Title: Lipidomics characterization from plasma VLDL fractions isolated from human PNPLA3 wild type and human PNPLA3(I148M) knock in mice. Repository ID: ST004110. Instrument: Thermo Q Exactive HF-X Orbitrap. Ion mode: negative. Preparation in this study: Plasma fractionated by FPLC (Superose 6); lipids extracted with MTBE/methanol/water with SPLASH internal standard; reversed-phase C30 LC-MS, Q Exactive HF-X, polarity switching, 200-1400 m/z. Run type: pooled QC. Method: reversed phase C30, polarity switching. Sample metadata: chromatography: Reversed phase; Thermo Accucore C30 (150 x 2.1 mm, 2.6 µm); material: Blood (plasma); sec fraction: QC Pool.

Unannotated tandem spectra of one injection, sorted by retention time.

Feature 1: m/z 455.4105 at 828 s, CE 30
50.979:7 59.013:9 62.062:8 75.008:9 76.007:8 162.960:7 240.223:8 323.830:7 425.428:10 455.410:100

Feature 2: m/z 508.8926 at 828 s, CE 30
52.969:17 59.013:100 91.021:20 116.855:18 297.782:19 316.977:18 335.324:21 479.483:38 500.417:19

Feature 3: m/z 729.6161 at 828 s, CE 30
101.848:69 115.920:100 194.853:94 315.063:78 330.178:72 350.881:78 353.791:90 355.961:74 370.300:76 607.847:83 613.971:78

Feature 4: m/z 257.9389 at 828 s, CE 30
68.011:2 128.009:14 145.941:2 257.939:100

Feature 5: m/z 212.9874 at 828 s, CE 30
54.960:4 78.070:3 103.860:4 112.984:11 118.923:50 128.009:100 130.098:5 166.993:7 168.989:44 169.087:5

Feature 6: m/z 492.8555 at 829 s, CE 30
56.922:15 77.958:14 91.062:17 211.141:100 211.154:76 246.082:17 288.024:17 320.939:18 328.277:16 354.810:15 408.924:18

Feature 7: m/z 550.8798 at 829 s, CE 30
77.910:77 78.986:82 186.136:100 380.293:81 413.398:86 465.076:96 472.541:86

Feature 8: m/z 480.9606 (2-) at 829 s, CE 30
72.751:9 83.049:7 86.170:7 86.865:10 90.553:6 92.705:7 102.216:7 105.147:7 161.719:9 188.185:7 193.980:7 208.955:8 210.713:18 210.723:100 240.424:8 262.206:7 263.667:7 280.170:7 302.596:27 344.876:13 406.333:7 406.418:7 409.312:17 437.438:9 451.451:57 755.112:11 813.456:8

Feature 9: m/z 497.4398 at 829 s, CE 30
91.021:47 103.925:21 142.188:18 215.034:24 380.952:19 390.066:24 481.408:100

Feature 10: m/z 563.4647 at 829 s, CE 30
98.057:76 116.840:79 170.993:100 204.159:84 216.084:89 551.278:88

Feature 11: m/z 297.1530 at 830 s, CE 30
69.915:1 76.961:1 207.169:1 207.181:1 207.968:1 232.925:2 281.016:2 297.153:100

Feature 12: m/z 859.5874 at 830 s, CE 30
100.933:84 106.966:8 115.920:100 158.975:93 324.950:8 384.919:9 394.852:8 495.503:10 503.283:9 655.892:10

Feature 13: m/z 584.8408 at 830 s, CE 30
53.934:46 61.995:43 93.017:63 100.933:75 115.920:100 158.975:74 172.964:53 184.078:45 208.124:43 213.218:43 481.022:45 580.030:50

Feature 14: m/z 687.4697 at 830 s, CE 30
112.985:65 115.920:100 137.986:49 147.902:56 223.082:57 263.933:50 267.016:52 271.046:54 271.708:48 308.668:51 339.988:57 380.115:50 600.892:59

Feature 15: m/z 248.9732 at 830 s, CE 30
112.985:1 248.973:100

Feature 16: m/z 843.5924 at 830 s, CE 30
100.933:48 101.038:7 104.063:8 115.920:78 156.956:9 158.975:66 210.967:100 482.203:8 563.415:10 667.728:9

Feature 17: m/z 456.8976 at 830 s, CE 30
51.022:50 70.980:55 93.017:100 115.118:53 119.120:59 132.174:59 186.774:54 196.987:51 333.774:59 381.461:54 389.033:48 393.043:53 409.684:53

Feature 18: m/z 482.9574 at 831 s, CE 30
59.013:60 64.046:12 212.129:39 212.142:100 361.178:16 365.317:14 380.935:14 452.455:21 467.393:14

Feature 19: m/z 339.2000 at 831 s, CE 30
51.895:3 53.902:4 189.923:3 210.770:5 210.779:27 210.793:9 210.812:3 262.738:3 315.108:3 339.200:100

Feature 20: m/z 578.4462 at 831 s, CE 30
50.910:56 61.084:50 61.987:100 86.983:71 87.076:84 97.122:64 102.066:59 133.939:65 467.964:66 540.692:67 554.903:64 566.695:61

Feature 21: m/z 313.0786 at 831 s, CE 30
59.013:3 74.990:6 91.021:100 93.000:3 170.902:2 283.990:3 294.369:2

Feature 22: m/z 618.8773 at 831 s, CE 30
61.987:66 85.064:45 100.933:68 115.919:100 128.009:61 169.935:51 179.143:54 206.167:50 255.961:50 442.251:53 470.702:69 499.414:61 566.968:56

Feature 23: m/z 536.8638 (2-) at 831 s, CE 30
86.849:14 102.384:15 124.466:13 141.091:13 151.325:12 171.454:14 185.312:13 187.347:11 209.892:14 210.777:64 210.790:100 210.863:14 302.588:24 302.607:28 362.342:15 389.591:16 397.480:14 400.179:12 439.605:12 495.149:15 633.593:13

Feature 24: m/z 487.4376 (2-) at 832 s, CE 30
71.107:33 76.807:31 96.738:34 97.242:35 109.053:32 137.187:32 146.582:38 150.844:29 169.332:34 214.561:100 214.573:68 216.819:35 251.043:40 302.599:68 329.590:37 424.051:35 478.841:41 498.923:37 503.016:32 509.853:36 685.286:43 688.767:33 832.125:42 900.154:36 901.711:44

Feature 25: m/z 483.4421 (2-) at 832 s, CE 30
70.057:5 74.498:6 80.880:5 83.638:6 83.865:5 141.446:6 158.622:6 168.786:5 210.463:87 210.474:11 241.025:5 260.504:6 302.600:22 453.452:7 467.393:17 483.441:100 518.278:7 654.362:7 701.181:6

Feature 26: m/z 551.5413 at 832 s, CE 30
59.013:71 91.021:49 189.036:26 337.673:26 422.013:27 498.296:25 551.540:100

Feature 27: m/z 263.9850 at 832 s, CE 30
77.894:8 85.058:7 128.009:100 133.932:9 156.917:8 195.984:13 220.953:9 244.770:9

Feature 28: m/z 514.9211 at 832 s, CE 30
57.889:6 85.008:7 156.056:8 163.956:6 178.888:6 189.849:7 210.249:100 211.097:6 233.012:6 235.111:7 242.065:7 316.656:7 331.340:7 361.870:7 389.091:6 437.344:7

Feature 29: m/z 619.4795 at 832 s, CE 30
70.937:81 189.954:91 290.770:84 411.798:100 594.967:94

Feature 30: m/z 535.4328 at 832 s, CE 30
55.942:7 59.013:7 61.987:9 77.043:7 165.010:8 210.786:13 210.796:100 315.663:7 467.447:12 515.427:9

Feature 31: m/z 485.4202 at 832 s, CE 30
61.987:17 67.965:15 93.017:63 97.103:16 114.032:18 126.937:17 216.231:16 239.028:17 253.149:21 270.291:17 279.320:17 295.360:20 331.999:19 402.787:16 465.418:19 485.421:100

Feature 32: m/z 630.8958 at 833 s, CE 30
51.007:65 61.990:100 100.932:74 134.825:78 150.122:91 191.211:71 194.061:88 411.268:81 457.035:72 597.494:85

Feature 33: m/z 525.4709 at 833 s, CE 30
55.964:22 66.019:23 73.905:22 91.021:100 258.120:24 323.889:22 509.439:75

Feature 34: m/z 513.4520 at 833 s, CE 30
53.991:29 68.893:27 93.017:44 225.768:27 439.430:34 446.402:26 474.983:32 505.317:30 513.449:100

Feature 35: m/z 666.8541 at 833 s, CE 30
70.972:18 100.933:75 115.920:100 137.166:18 158.143:20 158.975:46 179.888:22 214.863:22 344.169:21 411.062:19

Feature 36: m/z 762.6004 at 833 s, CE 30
61.987:100 140.832:6 203.867:6 214.239:27 237.849:6 278.001:6 278.803:6 331.651:6 332.766:6 381.655:6 429.221:6 481.225:7

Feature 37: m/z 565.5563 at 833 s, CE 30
59.013:100 74.071:41 303.681:34 375.973:41 443.921:40 565.555:53

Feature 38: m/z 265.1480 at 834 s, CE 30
61.986:4 64.997:4 71.888:4 96.959:8 112.984:4 129.012:4 230.775:5 265.148:100

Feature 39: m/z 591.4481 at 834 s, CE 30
154.063:90 266.305:94 280.789:97 312.945:100 377.968:99

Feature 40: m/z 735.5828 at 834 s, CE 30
64.092:69 67.884:81 77.912:79 114.061:79 191.996:87 218.226:100 534.024:83
